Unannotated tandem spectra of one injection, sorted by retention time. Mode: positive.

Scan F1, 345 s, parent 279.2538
# minor [≤ 20 %]
173.135, 201.107, 223.077, 233.086, 261.086
# major [> 20 %]
149.118, 205.064, 219.153

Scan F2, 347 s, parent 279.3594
# minor [≤ 20 %]
125.103, 167.105, 173.023, 191.080, 201.067, 215.242, 223.192, 233.117, 243.242, 255.960, 265.086
# major [> 20 %]
149.134, 205.115, 219.099

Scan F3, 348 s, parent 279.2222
# minor [≤ 20 %]
191.211, 201.196, 209.205, 223.130, 243.221, 261.182, 263.117
# major [> 20 %]
149.140, 205.140, 219.146

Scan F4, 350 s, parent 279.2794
# minor [≤ 20 %]
172.867, 191.144, 201.083, 208.148, 223.194, 242.085, 261.054, 270.148
# major [> 20 %]
149.112, 205.094, 219.163

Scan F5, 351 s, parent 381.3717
# minor [≤ 20 %]
149.171, 157.125, 163.156, 169.190, 187.186, 199.204, 217.136, 233.234, 279.213, 293.241
# major [> 20 %]
181.195, 197.179, 201.185, 215.154, 225.132, 243.125, 261.184, 275.182

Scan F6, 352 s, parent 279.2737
# minor [≤ 20 %]
186.992, 189.016, 201.174, 222.179, 222.898, 243.117, 261.186
# major [> 20 %]
149.129, 205.144, 219.097

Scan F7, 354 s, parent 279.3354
# minor [≤ 20 %]
135.117, 173.202, 174.211, 201.083, 222.269, 242.162, 261.224, 263.242
# major [> 20 %]
149.149, 205.136, 219.078

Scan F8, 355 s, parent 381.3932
# minor [≤ 20 %]
159.203, 161.177, 163.139, 201.164, 205.193, 221.088, 260.773, 275.181, 293.235, 321.054
# major [> 20 %]
179.123, 187.196, 197.202, 199.172, 215.167, 225.157, 243.186, 261.205

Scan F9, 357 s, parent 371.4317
# minor [≤ 20 %]
147.999, 213.273, 223.213, 241.242, 269.022, 273.211, 282.249, 283.180, 301.148, 311.055, 321.086, 353.930, 355.118, 355.398, 361.773
# major [> 20 %]
129.131, 147.161, 259.224

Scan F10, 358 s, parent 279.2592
# minor [≤ 20 %]
121.057, 164.154, 173.117, 201.091, 203.211, 233.241, 243.273, 247.086, 256.023, 261.089
# major [> 20 %]
149.149, 205.123, 219.159

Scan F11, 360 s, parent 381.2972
# minor [≤ 20 %]
133.143, 135.149, 179.148, 181.131, 195.148, 201.140, 233.172, 247.256, 275.129, 293.259, 363.184
# major [> 20 %]
169.170, 197.175, 199.158, 215.168, 225.176, 243.144, 261.185

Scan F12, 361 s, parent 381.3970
# minor [≤ 20 %]
145.118, 149.064, 157.175, 161.149, 163.127, 169.172, 173.172, 187.131, 199.155, 205.165, 293.224
# major [> 20 %]
181.159, 197.198, 215.175, 225.180, 243.148, 261.181, 275.211

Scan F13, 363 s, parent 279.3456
# minor [≤ 20 %]
167.163, 201.094, 204.770, 215.147, 223.091, 233.242, 244.961
# major [> 20 %]
149.117, 205.140, 219.123

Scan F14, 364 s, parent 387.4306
# minor [≤ 20 %]
122.141, 123.161, 137.167, 151.076, 152.107, 193.153, 194.190, 196.136, 269.163, 286.100, 310.104, 345.201
# major [> 20 %]
150.155, 192.130, 328.202

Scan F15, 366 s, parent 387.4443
# minor [≤ 20 %]
122.123, 123.148, 135.152, 137.041, 152.190, 194.170, 196.163, 269.175, 277.205, 286.179, 310.199, 329.186, 345.250
# major [> 20 %]
150.160, 192.136, 328.181

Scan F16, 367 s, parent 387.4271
# minor [≤ 20 %]
123.145, 135.137, 137.144, 152.148, 193.133, 194.180, 196.151, 269.190, 277.196, 286.175, 329.115, 345.226
# major [> 20 %]
150.161, 192.148, 328.185

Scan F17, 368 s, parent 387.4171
# minor [≤ 20 %]
122.088, 152.176, 193.090, 194.177, 196.129, 269.140, 277.224, 286.216, 329.116, 345.256, 369.336
# major [> 20 %]
150.169, 192.133, 328.201

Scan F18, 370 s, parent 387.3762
# minor [≤ 20 %]
122.162, 135.054, 152.133, 194.154, 196.154, 259.148, 269.174, 277.171, 286.207, 311.146, 312.148, 344.998, 345.237, 369.204
# major [> 20 %]
150.146, 192.142, 328.231

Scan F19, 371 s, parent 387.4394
# minor [≤ 20 %]
122.114, 135.117, 137.157, 152.130, 154.180, 194.146, 196.111, 269.199, 286.273, 310.211, 311.239, 329.148, 345.120
# major [> 20 %]
150.147, 192.162, 328.189

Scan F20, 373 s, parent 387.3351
# minor [≤ 20 %]
122.082, 137.164, 152.188, 182.210, 194.200, 196.164, 269.120, 277.276, 286.160, 311.180, 341.148, 345.172
# major [> 20 %]
150.132, 192.133, 328.174

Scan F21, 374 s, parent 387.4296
# minor [≤ 20 %]
152.137, 193.187, 194.211, 196.177, 269.139, 277.129, 278.117, 286.081, 310.166, 329.213, 331.273, 345.273, 369.273
# major [> 20 %]
150.132, 192.138, 328.203

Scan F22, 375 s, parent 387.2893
# minor [≤ 20 %]
135.155, 152.153, 194.134, 196.193, 269.034, 277.181, 283.242, 286.206, 311.111, 328.314, 345.178, 369.178
# major [> 20 %]
150.163, 192.144, 328.198

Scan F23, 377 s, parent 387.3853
# minor [≤ 20 %]
123.132, 137.148, 151.130, 152.181, 193.118, 194.155, 196.242, 269.113, 277.141, 286.156, 310.199, 311.194, 327.179, 345.199, 369.208
# major [> 20 %]
150.154, 192.132, 328.183

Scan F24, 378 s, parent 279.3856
# minor [≤ 20 %]
173.113, 201.092, 223.164, 243.302, 261.239, 262.023
# major [> 20 %]
149.118, 205.115, 219.151

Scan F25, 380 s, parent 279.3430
# minor [≤ 20 %]
167.116, 191.222, 201.138, 261.150
# major [> 20 %]
149.131, 205.126, 219.134

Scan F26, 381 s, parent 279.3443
# minor [≤ 20 %]
159.180, 201.163, 223.084, 233.173, 243.148, 261.127
# major [> 20 %]
149.111, 205.121, 219.132

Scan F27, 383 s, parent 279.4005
# minor [≤ 20 %]
163.103, 165.117, 173.086, 191.180, 199.148, 201.102, 215.273, 223.141, 233.211
# major [> 20 %]
149.115, 205.128, 219.134

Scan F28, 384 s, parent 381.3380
# minor [≤ 20 %]
145.114, 159.180, 169.222, 173.194, 187.156, 199.182, 201.204, 205.231, 279.247, 293.213, 363.143
# major [> 20 %]
181.191, 197.144, 215.198, 225.166, 243.187, 261.159, 275.199

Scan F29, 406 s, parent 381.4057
# minor [≤ 20 %]
169.211, 173.158, 183.188, 219.189, 229.171, 247.062, 279.150, 363.275
# major [> 20 %]
181.180, 197.168, 199.209, 201.155, 215.181, 225.147, 243.201, 261.208, 275.242, 293.190

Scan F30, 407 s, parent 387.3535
# minor [≤ 20 %]
132.167, 152.168, 194.206, 196.199, 243.148, 269.148, 277.185, 286.262, 310.180, 327.211, 329.180, 330.273, 370.151
# major [> 20 %]
150.173, 192.128, 328.181, 345.218

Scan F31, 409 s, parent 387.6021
# minor [≤ 20 %]
123.139, 152.157, 193.155, 194.140, 196.153, 235.179, 269.159, 286.205, 288.211, 310.221, 311.238, 328.723, 329.239, 345.221
# major [> 20 %]
150.192, 192.161, 277.161, 328.183

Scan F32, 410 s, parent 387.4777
# minor [≤ 20 %]
123.153, 135.063, 137.121, 193.140, 194.123, 195.212, 196.186, 243.242, 269.150, 277.246, 286.131, 310.250, 346.149, 369.273
# major [> 20 %]
150.110, 192.148, 328.182, 345.207

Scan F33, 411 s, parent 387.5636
# minor [≤ 20 %]
123.156, 193.098, 194.189, 196.112, 209.180, 267.148, 269.166, 277.194, 286.066, 287.086, 310.184, 311.093, 329.138, 345.198, 369.238
# major [> 20 %]
150.178, 192.132, 328.208

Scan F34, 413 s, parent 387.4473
# minor [≤ 20 %]
152.040, 193.134, 194.168, 196.163, 235.171, 269.114, 277.215, 286.174, 310.105, 311.117, 327.148, 329.000, 345.229, 369.323
# major [> 20 %]
150.145, 192.141, 328.202

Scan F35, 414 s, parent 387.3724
# minor [≤ 20 %]
122.148, 152.166, 194.155, 196.140, 243.305, 269.146, 277.202, 286.180, 310.195, 311.171, 311.352, 345.261, 357.680, 369.314
# major [> 20 %]
150.154, 192.150, 328.178

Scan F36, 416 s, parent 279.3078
# minor [≤ 20 %]
167.117, 191.071, 197.211, 201.068, 203.893, 220.804, 232.180
# major [> 20 %]
149.092, 205.141, 219.135

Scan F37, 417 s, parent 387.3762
# minor [≤ 20 %]
132.086, 150.153, 194.195, 196.189, 277.261, 281.339, 286.176, 311.154, 311.354, 345.216, 346.300, 369.375
# major [> 20 %]
192.157, 269.198, 328.175

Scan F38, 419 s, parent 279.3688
# minor [≤ 20 %]
187.055, 191.066, 201.062, 208.242, 215.211, 223.091, 243.126, 261.211
# major [> 20 %]
149.122, 205.113, 219.130

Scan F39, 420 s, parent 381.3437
# minor [≤ 20 %]
157.175, 161.203, 163.162, 169.174, 179.178, 181.219, 187.208, 199.215, 201.167, 225.223, 247.276, 275.215, 279.277, 293.194
# major [> 20 %]
197.205, 215.164, 243.188, 261.191

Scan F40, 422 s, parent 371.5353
# minor [≤ 20 %]
189.117, 199.148, 223.242, 241.220, 258.189, 258.960, 353.054, 354.200, 355.097
# major [> 20 %]
129.150, 147.186, 259.258

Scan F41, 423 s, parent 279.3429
# minor [≤ 20 %]
141.148, 165.148, 167.148, 199.179, 201.115, 215.179, 261.028, 261.228
# major [> 20 %]
149.124, 205.148, 219.108

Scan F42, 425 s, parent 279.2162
# minor [≤ 20 %]
191.115, 201.076, 203.836, 215.148, 223.196, 261.164
# major [> 20 %]
149.119, 205.143, 219.116

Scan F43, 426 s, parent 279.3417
# minor [≤ 20 %]
159.023, 167.116, 191.218, 201.123, 223.206, 243.151, 256.054, 261.093
# major [> 20 %]
149.138, 205.148, 219.131

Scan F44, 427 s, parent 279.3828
# minor [≤ 20 %]
167.054, 201.138, 218.806, 233.273, 247.117, 251.242, 255.929
# major [> 20 %]
149.132, 205.129, 219.125

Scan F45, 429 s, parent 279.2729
# minor [≤ 20 %]
177.117, 187.148, 191.165, 201.117, 261.298
# major [> 20 %]
149.146, 205.147, 219.112

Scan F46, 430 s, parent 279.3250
# minor [≤ 20 %]
165.148, 167.086, 191.097, 200.180, 201.079, 215.157, 223.166, 237.992, 242.273, 261.130
# major [> 20 %]
149.107, 205.119, 219.135

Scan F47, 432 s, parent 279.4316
# minor [≤ 20 %]
137.054, 159.180, 167.025, 187.191, 191.175, 201.098, 215.242, 225.179, 233.227, 251.081, 261.106
# major [> 20 %]
149.123, 205.142, 219.128

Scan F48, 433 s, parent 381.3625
# minor [≤ 20 %]
161.123, 165.161, 169.148, 173.211, 187.161, 189.084, 203.208, 247.237, 279.230
# major [> 20 %]
181.175, 197.134, 199.204, 215.168, 225.256, 243.170, 261.148, 275.203, 293.207

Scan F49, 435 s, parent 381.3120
# minor [≤ 20 %]
163.140, 165.181, 173.219, 181.131, 187.185, 199.243, 201.207, 233.153, 279.200, 293.220, 363.344, 364.098
# major [> 20 %]
197.166, 215.187, 225.183, 243.200, 261.181, 275.242

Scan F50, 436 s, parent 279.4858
# minor [≤ 20 %]
173.211, 201.108, 215.179, 221.211, 223.211, 238.099, 261.129
# major [> 20 %]
149.135, 205.106, 219.160

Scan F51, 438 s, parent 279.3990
# minor [≤ 20 %]
159.116, 167.086, 191.023, 201.088, 203.898, 223.196, 233.117, 243.221, 261.252
# major [> 20 %]
149.133, 205.131, 219.145

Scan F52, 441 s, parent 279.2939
# minor [≤ 20 %]
145.117, 161.117, 167.103, 187.085, 191.189, 198.992, 200.241, 201.141, 223.151, 243.272, 260.176, 261.143
# major [> 20 %]
149.148, 205.169, 219.143

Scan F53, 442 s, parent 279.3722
# minor [≤ 20 %]
167.132, 199.242, 201.140, 204.765, 222.086, 223.123, 225.210, 233.179, 261.186
# major [> 20 %]
149.131, 205.125, 219.182

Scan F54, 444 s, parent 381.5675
# minor [≤ 20 %]
169.203, 183.131, 205.173, 233.204, 265.281, 293.243, 363.313
# major [> 20 %]
181.176, 187.188, 197.169, 199.232, 215.191, 225.158, 243.184, 247.258, 261.175, 275.231, 283.233

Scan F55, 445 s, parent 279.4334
# minor [≤ 20 %]
157.148, 167.117, 191.191, 220.930, 223.212, 237.211, 243.305, 261.110
# major [> 20 %]
149.159, 201.125, 205.145, 219.113

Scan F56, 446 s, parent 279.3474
# minor [≤ 20 %]
167.113, 201.117, 203.992, 207.242, 215.147, 216.180, 223.179, 237.210, 243.211
# major [> 20 %]
149.154, 205.076, 219.138

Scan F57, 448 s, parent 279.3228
# minor [≤ 20 %]
191.234, 201.088, 204.088, 215.148, 217.117, 223.220, 233.163, 242.211, 243.227, 255.954, 261.131
# major [> 20 %]
149.129, 205.177, 219.145

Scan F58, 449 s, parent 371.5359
# minor [≤ 20 %]
148.898, 240.839, 247.273, 273.148, 281.148, 348.086, 350.679, 353.272, 355.035
# major [> 20 %]
147.172, 241.192, 259.306

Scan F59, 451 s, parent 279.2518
# minor [≤ 20 %]
190.210, 195.242, 201.114, 215.181, 223.023, 237.243, 243.186
# major [> 20 %]
149.104, 205.142, 219.117

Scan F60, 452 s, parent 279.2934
# minor [≤ 20 %]
173.211, 199.086, 201.150, 204.179, 215.231, 223.099
# major [> 20 %]
149.149, 205.174, 219.129

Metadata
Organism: Chlosyne lacinia
Extract: methanol:water 7:3
Method: positive mode, ion trap
Material: pupae
Data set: C.lacinia e T. diversifolia
Repository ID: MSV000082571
